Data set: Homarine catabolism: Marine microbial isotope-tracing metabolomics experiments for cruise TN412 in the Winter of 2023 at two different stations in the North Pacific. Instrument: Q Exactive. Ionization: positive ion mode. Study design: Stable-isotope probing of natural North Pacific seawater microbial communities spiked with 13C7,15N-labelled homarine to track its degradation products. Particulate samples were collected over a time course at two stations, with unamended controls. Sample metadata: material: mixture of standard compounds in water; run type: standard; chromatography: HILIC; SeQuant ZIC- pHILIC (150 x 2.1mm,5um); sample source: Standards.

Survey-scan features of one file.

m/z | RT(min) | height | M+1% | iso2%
225.984 | 24.57 | 2.7e4 | - | -
217.180 | 24.58 | 3.5e4 | - | -
88.024 | 24.60 | 8.3e4 | - | -
199.006 | 24.61 | 3.0e4 | - | -
69.071 | 24.61 | 2.7e4 | - | -
140.004 | 24.63 | 1.9e5 | - | -
95.019 | 24.67 | 6.9e4 | - | -
159.065 | 24.67 | 3.1e4 | - | -
139.075 | 24.67 | 2.9e4 | - | -
319.115 | 24.67 | 2.9e4 | - | -
142.035 | 24.69 | 3.7e4 | - | -
74.976 | 24.69 | 3.6e4 | - | -
143.011 | 24.69 | 2.9e4 | - | -
103.026 | 24.69 | 2.8e4 | - | -
88.024 | 24.70 | 6.9e4 | - | -
93.022 | 24.72 | 1.8e5 | - | -
100.076 | 24.73 | 1.7e5 | - | -
112.062 | 24.75 | 1.1e5 | - | -
123.055 | 24.75 | 6.1e4 | - | -
159.022 | 24.75 | 4.1e4 | - | -
85.052 | 24.75 | 3.3e4 | - | -
86.061 | 24.76 | 1.9e5 | - | -
96.053 | 24.76 | 1.2e5 | - | -
304.890 | 24.76 | 2.9e4 | - | -
223.953 | 24.76 | 2.9e4 | - | -
140.004 | 24.78 | 2.0e5 | - | -
137.984 | 24.78 | 6.9e4 | - | -
92.043 | 24.78 | 2.9e4 | - | -
128.071 | 24.78 | 2.9e4 | - | -
210.058 | 24.80 | 1.3e5 | - | -
278.910 | 24.80 | 4.0e4 | - | -
95.061 | 24.81 | 7.2e4 | - | -
88.024 | 24.81 | 5.3e4 | - | -
99.056 | 24.83 | 1.6e5 | - | -
92.542 | 24.83 | 2.8e4 | - | -
108.081 | 24.84 | 3.1e4 | - | -
303.926 | 24.84 | 3.1e4 | - | -
86.061 | 24.86 | 1.8e5 | - | -
102.092 | 24.86 | 1.5e5 | - | -
304.923 | 24.86 | 2.8e4 | - | -
126.066 | 24.87 | 8.0e4 | - | -
142.004 | 24.87 | 6.6e4 | - | -
279.159 | 24.87 | 3.8e4 | - | -
149.024 | 24.89 | 1.5e5 | - | -
224.950 | 24.89 | 3.1e4 | - | -
98.978 | 24.89 | 2.8e4 | - | -
165.067 | 24.90 | 1.1e5 | - | -
228.069 | 24.92 | 2.5e5 | 14 | -
83.061 | 24.92 | 2.1e5 | - | -
217.098 | 24.92 | 3.5e4 | - | -
92.035 | 24.93 | 3.4e4 | - | -
140.082 | 24.95 | 2.0e5 | - | -
97.077 | 24.95 | 1.3e5 | - | -
113.071 | 24.96 | 2.2e5 | - | -
114.067 | 24.96 | 1.1e5 | - | -
